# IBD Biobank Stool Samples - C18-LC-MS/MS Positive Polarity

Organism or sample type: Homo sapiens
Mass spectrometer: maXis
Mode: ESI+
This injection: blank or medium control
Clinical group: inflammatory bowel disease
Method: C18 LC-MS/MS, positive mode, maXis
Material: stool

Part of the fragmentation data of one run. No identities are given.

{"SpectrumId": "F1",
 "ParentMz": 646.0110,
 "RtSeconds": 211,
 "Mz": [311.1933,317.2042,434.3408,443.1801,445.8833,482.7413,501.7704,552.0049,557.6187,644.0046],
 "rel": [10,10,11,10,11,10,11,11,11,100]}

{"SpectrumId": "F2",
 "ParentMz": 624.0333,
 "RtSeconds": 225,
 "Mz": [477.9881,540.0057,622.0295],
 "rel": [5,13,100]}

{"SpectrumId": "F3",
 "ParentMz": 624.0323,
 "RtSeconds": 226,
 "Mz": [393.9693,477.9877,540.0048,622.0289],
 "rel": [5,6,13,100]}

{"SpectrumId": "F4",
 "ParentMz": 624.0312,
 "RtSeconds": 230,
 "Mz": [475.9928,477.9886,540.0047,558.0159,622.0292],
 "rel": [4,5,16,4,100]}

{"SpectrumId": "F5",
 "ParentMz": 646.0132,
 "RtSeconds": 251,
 "Mz": [248.9157,318.8952,326.9535,380.9058,429.8949,475.0725,513.2744,570.2550,644.0057,644.1377],
 "rel": [10,11,10,9,10,12,12,10,100,13]}

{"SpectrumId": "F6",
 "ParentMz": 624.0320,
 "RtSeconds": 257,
 "Mz": [477.9886,540.0051,558.0151,622.0290],
 "rel": [6,13,5,100]}

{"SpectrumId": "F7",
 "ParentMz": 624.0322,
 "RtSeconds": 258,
 "Mz": [477.9891,540.0043,558.0151,622.0294],
 "rel": [5,12,4,100]}

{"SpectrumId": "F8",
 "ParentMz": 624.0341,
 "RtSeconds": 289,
 "Mz": [477.9882,540.0056,558.0134,622.0295],
 "rel": [6,13,5,100]}

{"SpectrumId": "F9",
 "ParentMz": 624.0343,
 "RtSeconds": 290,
 "Mz": [477.9882,540.0049,558.0143,622.0289],
 "rel": [5,13,5,100]}

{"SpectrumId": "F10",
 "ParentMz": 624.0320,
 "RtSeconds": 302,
 "Mz": [475.9908,477.9883,540.0055,558.0163,622.0294],
 "rel": [4,5,11,4,100]}

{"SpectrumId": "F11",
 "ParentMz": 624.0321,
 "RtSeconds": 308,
 "Mz": [477.9880,540.0049,558.0146,622.0288],
 "rel": [6,14,5,100]}

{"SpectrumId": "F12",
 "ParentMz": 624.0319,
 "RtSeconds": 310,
 "Mz": [393.9694,477.9888,540.0054,558.0153,622.0290],
 "rel": [4,5,14,5,100]}

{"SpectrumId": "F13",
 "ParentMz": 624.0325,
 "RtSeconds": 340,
 "Mz": [477.9881,540.0055,558.0164,622.0295],
 "rel": [5,15,4,100]}

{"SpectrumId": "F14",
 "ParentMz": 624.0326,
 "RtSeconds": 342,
 "Mz": [393.9701,477.9886,540.0048,558.0161,622.0293],
 "rel": [4,6,13,5,100]}

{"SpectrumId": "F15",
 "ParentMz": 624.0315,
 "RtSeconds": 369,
 "Mz": [477.9890,540.0063,558.0153,622.0294],
 "rel": [5,14,4,100]}

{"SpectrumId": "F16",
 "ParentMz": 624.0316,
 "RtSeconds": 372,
 "Mz": [477.9882,540.0056,622.0296],
 "rel": [5,15,100]}

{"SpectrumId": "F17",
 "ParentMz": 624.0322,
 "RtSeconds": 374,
 "Mz": [477.9894,540.0053,622.0289],
 "rel": [5,11,100]}

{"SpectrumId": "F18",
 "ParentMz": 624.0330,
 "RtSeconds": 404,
 "Mz": [475.9934,477.9878,540.0046,558.0151,622.0291],
 "rel": [4,6,15,5,100]}

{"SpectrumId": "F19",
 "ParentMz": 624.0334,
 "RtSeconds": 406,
 "Mz": [477.9890,540.0054,558.0157,622.0296],
 "rel": [6,12,5,100]}

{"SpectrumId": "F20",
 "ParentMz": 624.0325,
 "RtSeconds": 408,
 "Mz": [477.9893,540.0053,558.0167,622.0292],
 "rel": [6,14,5,100]}

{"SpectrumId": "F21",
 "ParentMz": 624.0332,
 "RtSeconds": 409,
 "Mz": [477.9876,540.0054,622.0295],
 "rel": [5,15,100]}

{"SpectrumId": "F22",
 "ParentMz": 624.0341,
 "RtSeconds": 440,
 "Mz": [477.9879,540.0054,558.0161,622.0287],
 "rel": [6,13,5,100]}

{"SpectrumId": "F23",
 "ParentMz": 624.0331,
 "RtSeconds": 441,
 "Mz": [477.9889,540.0058,558.0159,622.0294],
 "rel": [6,13,5,100]}

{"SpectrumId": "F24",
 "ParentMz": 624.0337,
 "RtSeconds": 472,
 "Mz": [477.9875,540.0045,558.0148,622.0291],
 "rel": [5,12,4,100]}

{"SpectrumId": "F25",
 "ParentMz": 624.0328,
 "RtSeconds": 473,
 "Mz": [475.9931,477.9885,540.0057,558.0146,622.0292],
 "rel": [5,6,13,5,100]}

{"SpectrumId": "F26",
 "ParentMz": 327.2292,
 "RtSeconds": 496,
 "Mz": [90.9755,95.0839,109.0964,121.0132,139.1456,153.1291,196.1201,269.0879,325.2142,327.2285],
 "rel": [11,11,10,10,10,11,10,11,10,100]}

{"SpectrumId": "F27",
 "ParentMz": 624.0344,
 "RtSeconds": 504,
 "Mz": [477.9886,540.0058,558.0152,622.0289],
 "rel": [5,13,5,100]}

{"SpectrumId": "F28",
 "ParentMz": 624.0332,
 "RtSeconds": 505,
 "Mz": [477.9879,540.0051,558.0150,622.0289],
 "rel": [6,13,5,100]}

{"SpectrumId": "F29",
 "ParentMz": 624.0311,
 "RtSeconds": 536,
 "Mz": [477.9882,540.0052,558.0145,622.0292],
 "rel": [6,14,5,100]}

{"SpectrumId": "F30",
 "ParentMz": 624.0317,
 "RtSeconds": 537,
 "Mz": [477.9875,540.0052,622.0290],
 "rel": [6,13,100]}

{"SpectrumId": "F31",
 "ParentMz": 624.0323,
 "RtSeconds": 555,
 "Mz": [477.9887,540.0043,622.0286],
 "rel": [5,14,100]}

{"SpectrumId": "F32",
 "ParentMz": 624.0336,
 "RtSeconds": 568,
 "Mz": [393.9706,477.9882,540.0056,558.0150,622.0293],
 "rel": [4,6,14,5,100]}

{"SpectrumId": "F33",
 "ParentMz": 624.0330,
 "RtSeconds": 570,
 "Mz": [477.9888,540.0052,558.0159,622.0290],
 "rel": [7,11,4,100]}

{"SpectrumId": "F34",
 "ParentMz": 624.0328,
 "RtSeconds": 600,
 "Mz": [477.9887,540.0049,622.0291],
 "rel": [5,12,100]}

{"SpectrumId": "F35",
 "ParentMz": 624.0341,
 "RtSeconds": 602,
 "Mz": [477.9886,540.0055,558.0154,622.0287],
 "rel": [6,13,4,100]}

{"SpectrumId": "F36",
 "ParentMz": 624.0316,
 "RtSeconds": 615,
 "Mz": [393.9696,477.9872,540.0049,558.0131,622.0290],
 "rel": [4,7,12,5,100]}

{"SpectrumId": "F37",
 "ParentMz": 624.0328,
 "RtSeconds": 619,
 "Mz": [475.9920,477.9886,540.0050,558.0153,622.0289],
 "rel": [4,6,13,5,100]}

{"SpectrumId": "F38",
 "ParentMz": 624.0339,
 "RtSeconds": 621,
 "Mz": [393.9689,477.9878,540.0051,622.0285],
 "rel": [4,5,16,100]}

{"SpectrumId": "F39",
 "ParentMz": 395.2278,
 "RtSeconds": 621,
 "Mz": [152.9945,158.9935,170.9963,173.0088,174.9901,185.0109,187.0264,189.0058,191.0189,198.9988],
 "rel": [31,59,38,36,100,45,33,47,35,41]}

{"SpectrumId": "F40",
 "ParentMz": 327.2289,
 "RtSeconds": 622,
 "Mz": [141.0891,149.1338,159.1345,174.0262,209.2348,230.8593,241.2144,286.1861,325.2205,327.2278],
 "rel": [12,10,11,10,10,15,12,11,22,100]}

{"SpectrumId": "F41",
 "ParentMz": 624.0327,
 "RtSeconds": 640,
 "Mz": [475.9911,477.9876,540.0050,558.0165,622.0288],
 "rel": [4,6,16,4,100]}

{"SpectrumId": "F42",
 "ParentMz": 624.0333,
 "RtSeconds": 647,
 "Mz": [477.9875,540.0055,558.0139,622.0286],
 "rel": [6,13,4,100]}

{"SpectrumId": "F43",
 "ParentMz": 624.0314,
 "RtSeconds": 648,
 "Mz": [477.9876,540.0053,558.0150,622.0292],
 "rel": [5,12,4,100]}

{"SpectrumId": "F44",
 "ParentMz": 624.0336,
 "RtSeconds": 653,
 "Mz": [477.9898,540.0045,558.0139,622.0288],
 "rel": [6,13,4,100]}

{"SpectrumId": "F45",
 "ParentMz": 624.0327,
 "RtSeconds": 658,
 "Mz": [477.9881,540.0058,622.0296],
 "rel": [5,11,100]}

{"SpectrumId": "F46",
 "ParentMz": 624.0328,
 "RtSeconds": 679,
 "Mz": [477.9875,540.0067,558.0155,622.0295],
 "rel": [7,14,6,100]}

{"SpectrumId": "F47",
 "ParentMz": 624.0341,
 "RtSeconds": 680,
 "Mz": [477.9883,540.0056,558.0159,622.0292],
 "rel": [5,13,4,100]}

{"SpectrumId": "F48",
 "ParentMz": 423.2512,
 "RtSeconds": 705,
 "Mz": [170.9949,173.0077,174.9889,184.9865,185.0075,189.0040,198.9986,199.0268,341.1982,359.2119],
 "rel": [82,58,100,47,44,50,38,51,32,33]}

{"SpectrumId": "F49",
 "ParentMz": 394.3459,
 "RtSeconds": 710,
 "Mz": [134.0956,157.0152,158.9935,165.1762,174.9889,184.8864,185.0027,189.0110,377.1402,394.3474],
 "rel": [17,9,9,9,13,11,13,9,9,100]}

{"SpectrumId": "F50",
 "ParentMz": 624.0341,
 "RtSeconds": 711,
 "Mz": [393.9695,477.9877,540.0052,622.0289],
 "rel": [4,7,14,100]}

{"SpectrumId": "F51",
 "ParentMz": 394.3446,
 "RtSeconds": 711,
 "Mz": [131.0008,134.0966,143.0033,173.0066,179.0341,188.9984,297.2601,349.1861,350.2381,394.3451],
 "rel": [15,28,9,11,11,10,9,10,11,100]}

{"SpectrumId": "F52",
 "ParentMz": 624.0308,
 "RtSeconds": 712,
 "Mz": [477.9883,540.0038,622.0289],
 "rel": [6,13,100]}

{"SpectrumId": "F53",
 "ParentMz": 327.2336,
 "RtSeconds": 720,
 "Mz": [102.0909,115.9660,152.0658,169.1107,230.8902,238.8813,284.2971,285.2814,325.2187,327.2338],
 "rel": [11,10,10,10,9,33,15,25,13,100]}

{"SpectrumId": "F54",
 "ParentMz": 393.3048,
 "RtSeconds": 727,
 "Mz": [134.1005,148.0853,149.0260,150.0286,167.0379,174.9910,184.9857,199.0312,233.0864,393.3040],
 "rel": [15,9,100,20,16,12,11,10,10,16]}

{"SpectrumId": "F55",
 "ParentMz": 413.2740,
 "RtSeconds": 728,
 "Mz": [171.0156,189.0192,191.1071,214.0483,289.8625,301.1471,302.1480,410.4816,411.4771,413.2754],
 "rel": [15,29,10,11,11,95,16,16,14,100]}

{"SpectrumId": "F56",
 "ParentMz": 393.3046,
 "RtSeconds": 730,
 "Mz": [149.0258,150.0309,158.9953,167.0368,173.0147,174.9900,185.0147,393.3018],
 "rel": [100,11,4,5,7,4,4,19]}

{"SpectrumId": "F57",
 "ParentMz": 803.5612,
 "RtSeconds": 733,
 "Mz": [184.9004,190.9046,192.0378,284.8283,301.1441,413.2742,414.2781,427.1446,447.7224,678.7666],
 "rel": [5,5,5,5,15,100,29,5,5,7]}

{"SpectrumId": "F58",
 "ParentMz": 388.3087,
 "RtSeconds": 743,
 "Mz": [111.1148,129.0506,134.0017,149.0194,151.1052,159.9616,161.0066,257.0757,271.9647,386.3362],
 "rel": [10,12,10,100,9,8,10,9,9,18]}

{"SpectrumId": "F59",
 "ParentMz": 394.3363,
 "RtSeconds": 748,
 "Mz": [134.0939,149.0205,156.9716,158.9912,170.9904,185.0085,188.9991,203.0160,209.0784,394.3351],
 "rel": [21,11,10,8,14,9,8,9,11,100]}

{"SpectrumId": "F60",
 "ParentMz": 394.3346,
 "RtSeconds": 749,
 "Mz": [134.0918,149.0188,150.0229,167.0034,170.9906,173.0054,189.0021,323.2504,390.8954,394.3352],
 "rel": [12,4,5,4,11,7,4,6,4,100]}

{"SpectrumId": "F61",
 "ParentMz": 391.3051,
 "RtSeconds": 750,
 "Mz": [110.8612,134.0919,149.0191,150.0512,152.9431,167.0307,170.0872,222.0624,227.1384,322.2451],
 "rel": [14,54,100,12,12,12,12,16,12,16]}

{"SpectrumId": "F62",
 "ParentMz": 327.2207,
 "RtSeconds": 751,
 "Mz": [215.8850,220.8655,224.8588,228.8898,233.8932,243.8871,262.0457,285.2716,325.2061,327.2201],
 "rel": [10,8,8,10,14,9,8,15,21,100]}

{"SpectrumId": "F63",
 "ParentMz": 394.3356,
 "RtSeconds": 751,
 "Mz": [134.0933,149.0169,157.0113,170.9902,173.0081,174.9892,188.9945,322.2405,323.2520,394.3355],
 "rel": [16,4,3,3,3,3,4,6,6,100]}

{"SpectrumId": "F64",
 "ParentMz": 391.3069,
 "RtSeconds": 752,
 "Mz": [95.0878,134.0925,149.0180,167.0371,179.0342,220.0295,285.9772,322.2446,323.2497,389.3307],
 "rel": [10,49,100,11,10,10,10,21,19,14]}

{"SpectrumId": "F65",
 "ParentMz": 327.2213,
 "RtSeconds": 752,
 "Mz": [139.1071,165.1093,166.9063,215.9651,230.8538,237.8585,284.2844,285.2958,325.2074,327.2202],
 "rel": [6,7,7,6,9,8,11,7,11,100]}

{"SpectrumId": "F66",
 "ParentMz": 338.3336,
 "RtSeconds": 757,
 "Mz": [57.9467,96.0884,100.1103,116.0549,128.1042,142.1193,177.1618,238.0886,331.9355,338.3333],
 "rel": [10,9,9,11,11,10,9,9,9,100]}

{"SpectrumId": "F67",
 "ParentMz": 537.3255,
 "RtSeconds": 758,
 "Mz": [311.2825,337.1844,363.7801,379.7786,381.7931,408.7757,426.7859,449.2695,535.3063,537.3247],
 "rel": [14,24,28,18,34,18,16,34,28,100]}

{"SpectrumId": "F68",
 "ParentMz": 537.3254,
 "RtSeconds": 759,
 "Mz": [184.8832,300.9630,379.7786,381.7953,408.7761,449.2759,450.2849,467.2807,535.3145,537.3245],
 "rel": [16,15,16,22,16,35,16,15,20,100]}

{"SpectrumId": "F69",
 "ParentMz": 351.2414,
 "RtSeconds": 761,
 "Mz": [111.1172,121.0980,165.1241,166.1192,177.0853,229.2413,242.1083,284.2861,316.0725,349.3048],
 "rel": [30,25,25,25,25,31,26,100,30,25]}

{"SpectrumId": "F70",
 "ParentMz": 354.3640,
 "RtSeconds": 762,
 "Mz": [102.0870,172.1056,181.1527,213.1616,217.8009,240.2314,253.9436,284.2869,285.2921,354.3635],
 "rel": [6,6,6,7,6,6,6,31,16,100]}

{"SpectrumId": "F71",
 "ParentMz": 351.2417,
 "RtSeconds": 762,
 "Mz": [81.0362,212.8541,260.2092,281.1481,284.2869,285.2994,307.3030,311.1991,313.1969,318.0474],
 "rel": [34,25,25,29,100,28,27,26,29,28]}

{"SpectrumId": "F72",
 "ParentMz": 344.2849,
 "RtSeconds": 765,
 "Mz": [56.0469,135.0762,137.0540,174.0980,213.0567,244.1596,254.1554,290.1540,315.2525,344.2837],
 "rel": [15,14,16,14,13,14,14,16,13,100]}

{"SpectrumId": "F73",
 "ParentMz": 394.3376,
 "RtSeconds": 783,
 "Mz": [106.0621,134.0938,135.0960,206.1142,322.2455,323.2509,324.2564,394.3382],
 "rel": [1,16,2,1,4,5,1,100]}

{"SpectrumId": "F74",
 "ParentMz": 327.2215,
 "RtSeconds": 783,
 "Mz": [115.9604,196.8600,215.8832,228.8899,233.8931,240.8696,256.2626,261.8913,325.2056,327.2217],
 "rel": [9,7,8,9,23,9,8,7,12,100]}

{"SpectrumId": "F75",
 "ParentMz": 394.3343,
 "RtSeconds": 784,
 "Mz": [106.0619,134.0921,135.0949,322.2426,323.2486,324.2512,394.3344],
 "rel": [1,17,2,4,5,1,100]}

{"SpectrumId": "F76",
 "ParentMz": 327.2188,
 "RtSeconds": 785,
 "Mz": [192.8699,202.8604,215.8849,228.8856,233.8929,238.8713,243.8757,261.8855,325.2032,327.2189],
 "rel": [11,8,12,10,17,9,10,8,23,100]}

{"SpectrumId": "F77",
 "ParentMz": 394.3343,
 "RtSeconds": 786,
 "Mz": [134.0925,135.0945,322.2434,323.2486,324.2523,394.3339],
 "rel": [17,2,4,4,1,100]}

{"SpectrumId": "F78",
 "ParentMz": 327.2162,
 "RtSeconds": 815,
 "Mz": [215.8814,220.8604,228.8876,230.8809,233.8902,243.8769,251.9001,261.8868,325.2006,327.2159],
 "rel": [11,9,7,13,11,7,11,9,9,100]}

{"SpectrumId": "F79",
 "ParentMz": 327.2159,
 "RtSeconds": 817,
 "Mz": [115.9598,192.8647,215.8806,216.8718,228.8852,235.8888,251.8978,279.8913,325.1986,327.2151],
 "rel": [9,10,18,9,15,10,9,11,12,100]}

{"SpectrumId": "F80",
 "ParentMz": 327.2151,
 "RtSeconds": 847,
 "Mz": [116.9667,158.9591,215.8782,220.8646,233.8882,238.8674,261.8802,285.1695,325.1947,327.2146],
 "rel": [12,11,20,19,19,12,15,11,23,100]}

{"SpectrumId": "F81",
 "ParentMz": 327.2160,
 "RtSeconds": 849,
 "Mz": [115.9595,158.9536,214.8704,217.8746,230.8552,235.8810,243.8786,245.8679,325.1984,327.2154],
 "rel": [12,14,11,10,10,10,10,10,10,100]}

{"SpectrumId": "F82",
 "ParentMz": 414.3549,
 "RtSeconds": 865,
 "Mz": [120.9718,188.9972,189.0847,197.0579,299.8427,345.2146,348.1383,368.1752,396.3261,414.3573],
 "rel": [9,11,9,16,9,9,11,10,11,100]}

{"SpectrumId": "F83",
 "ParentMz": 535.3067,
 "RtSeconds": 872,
 "Mz": [291.7878,306.7991,318.7777,334.7943,336.7904,381.7847,406.7737,426.7879,471.7841,535.3063],
 "rel": [16,12,15,15,27,16,13,17,19,100]}

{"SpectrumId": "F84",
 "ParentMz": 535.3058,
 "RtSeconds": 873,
 "Mz": [158.9607,201.8582,301.1999,318.7840,363.7886,382.7924,408.7670,426.7863,480.4196,535.3053],
 "rel": [16,19,17,25,18,23,26,23,17,100]}

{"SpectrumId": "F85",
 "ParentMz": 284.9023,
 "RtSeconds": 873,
 "Mz": [115.9593,192.8664,202.8619,204.8576,210.8764,212.8709,215.8812,220.8627,230.8682,233.8938],
 "rel": [32,100,52,32,60,31,41,46,50,38]}

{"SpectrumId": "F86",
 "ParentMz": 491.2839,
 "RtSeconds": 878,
 "Mz": [158.9578,191.0237,208.8728,224.8971,269.0611,289.2904,318.7756,357.1595,470.8018,491.2843],
 "rel": [24,12,10,10,11,10,15,12,10,100]}

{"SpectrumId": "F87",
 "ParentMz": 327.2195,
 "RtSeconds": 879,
 "Mz": [115.9617,212.8713,215.8865,228.8899,233.8920,235.8892,238.8723,261.8877,325.2040,327.2195],
 "rel": [16,22,24,19,28,15,20,15,16,100]}

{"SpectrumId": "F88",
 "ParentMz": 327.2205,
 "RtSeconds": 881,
 "Mz": [115.9583,158.9616,192.8701,210.8779,215.8829,233.8930,234.8957,238.8787,325.2036,327.2206],
 "rel": [14,12,11,11,12,20,11,16,12,100]}

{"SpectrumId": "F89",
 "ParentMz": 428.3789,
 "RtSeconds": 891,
 "Mz": [158.9610,184.0461,190.0073,296.0836,327.2183,335.1458,344.2201,412.3591,425.4859,428.3792],
 "rel": [7,7,8,7,7,7,10,8,7,100]}

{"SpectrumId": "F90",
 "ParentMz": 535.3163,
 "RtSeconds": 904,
 "Mz": [142.9687,211.9877,216.8689,301.2096,318.7849,336.8002,336.8397,363.7865,381.7942,535.3190],
 "rel": [14,13,14,28,23,19,15,18,17,100]}

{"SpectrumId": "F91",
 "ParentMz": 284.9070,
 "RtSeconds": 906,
 "Mz": [115.9625,192.8731,194.8649,202.8655,210.8815,220.8647,228.8909,230.8640,233.8984,252.9095],
 "rel": [29,56,33,31,100,44,44,26,28,32]}

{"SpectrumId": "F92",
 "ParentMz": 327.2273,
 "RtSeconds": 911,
 "Mz": [115.9638,192.8708,210.8842,215.8875,222.8684,230.8633,233.8988,243.8866,325.2122,327.2274],
 "rel": [10,10,10,19,10,9,19,12,14,100]}

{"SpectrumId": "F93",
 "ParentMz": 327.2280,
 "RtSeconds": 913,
 "Mz": [116.9714,192.8748,215.8868,217.8815,230.8636,233.8971,243.8816,325.1725,325.2090,327.2282],
 "rel": [17,17,12,10,10,8,8,8,11,100]}

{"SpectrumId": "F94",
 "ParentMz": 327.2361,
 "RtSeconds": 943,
 "Mz": [210.8873,215.8927,216.8898,220.8728,233.9039,238.8845,240.8785,245.8848,325.2239,327.2357],
 "rel": [18,13,13,17,23,21,17,16,17,100]}

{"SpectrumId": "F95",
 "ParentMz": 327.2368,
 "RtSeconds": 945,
 "Mz": [210.8895,215.8962,220.8716,222.8708,230.8773,233.9025,243.8882,261.9036,325.2247,327.2365],
 "rel": [9,17,9,9,13,10,15,12,10,100]}

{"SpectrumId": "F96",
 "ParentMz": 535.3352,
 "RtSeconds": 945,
 "Mz": [153.0075,285.8347,318.7924,354.8826,363.7953,381.8141,407.2033,408.8817,469.8123,535.3378],
 "rel": [14,14,19,14,17,14,15,14,30,100]}

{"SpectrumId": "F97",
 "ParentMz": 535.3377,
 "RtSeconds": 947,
 "Mz": [183.0097,316.9755,318.7925,353.2599,371.2124,377.0849,408.7948,426.8156,446.1723,535.3344],
 "rel": [13,12,15,12,12,12,16,16,20,100]}

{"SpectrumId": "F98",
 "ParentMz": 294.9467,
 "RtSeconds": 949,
 "Mz": [115.9671,117.9622,133.9781,158.9674,163.1027,197.9671,229.9604,249.9711,279.1823,281.9224],
 "rel": [100,54,12,19,11,10,13,15,10,13]}

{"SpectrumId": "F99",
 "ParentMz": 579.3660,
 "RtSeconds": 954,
 "Mz": [175.9591,286.1648,299.0750,327.2364,341.2292,343.2211,448.7814,507.3631,576.4462,579.3667],
 "rel": [14,13,12,23,14,14,13,11,18,100]}

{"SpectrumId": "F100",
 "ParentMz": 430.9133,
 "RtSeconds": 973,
 "Mz": [45.0177,158.9633,158.9994,159.0345,182.8907,184.8876,226.9497,226.9920,227.9590,268.0589],
 "rel": [5,100,7,5,5,11,56,5,8,6]}

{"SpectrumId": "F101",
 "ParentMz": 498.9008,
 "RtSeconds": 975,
 "Mz": [153.1884,158.9629,184.8887,195.0669,226.9539,252.8745,294.9441,364.1419,418.7951,443.8064],
 "rel": [11,100,23,10,34,14,10,10,10,9]}

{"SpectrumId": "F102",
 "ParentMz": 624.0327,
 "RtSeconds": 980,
 "Mz": [475.9910,477.9903,540.0053,558.0134,622.0291],
 "rel": [4,5,13,5,100]}

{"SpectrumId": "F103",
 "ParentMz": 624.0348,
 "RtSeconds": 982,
 "Mz": [475.9930,477.9893,540.0048,622.0289],
 "rel": [4,7,14,100]}

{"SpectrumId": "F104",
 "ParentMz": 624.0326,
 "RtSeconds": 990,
 "Mz": [477.9874,540.0046,622.0292],
 "rel": [6,12,100]}

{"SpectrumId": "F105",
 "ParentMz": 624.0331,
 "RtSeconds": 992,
 "Mz": [477.9878,540.0054,622.0295],
 "rel": [4,10,100]}

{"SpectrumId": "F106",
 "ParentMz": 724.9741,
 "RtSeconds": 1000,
 "Mz": [214.9167,269.9098,518.0114,681.9521,683.9463,701.9561,702.9628,703.9570,704.9570,711.9475],
 "rel": [22,13,16,27,15,100,24,52,15,24]}

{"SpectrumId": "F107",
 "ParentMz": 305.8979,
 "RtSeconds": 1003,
 "Mz": [129.8792,172.8606,173.8672,190.8715,200.8658,208.8814,218.8726,226.8929,235.8696,253.8808],
 "rel": [28,65,34,100,27,36,24,44,34,27]}

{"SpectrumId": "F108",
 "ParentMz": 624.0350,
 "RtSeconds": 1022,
 "Mz": [477.9903,540.0071,558.0173,622.0319],
 "rel": [5,12,4,100]}
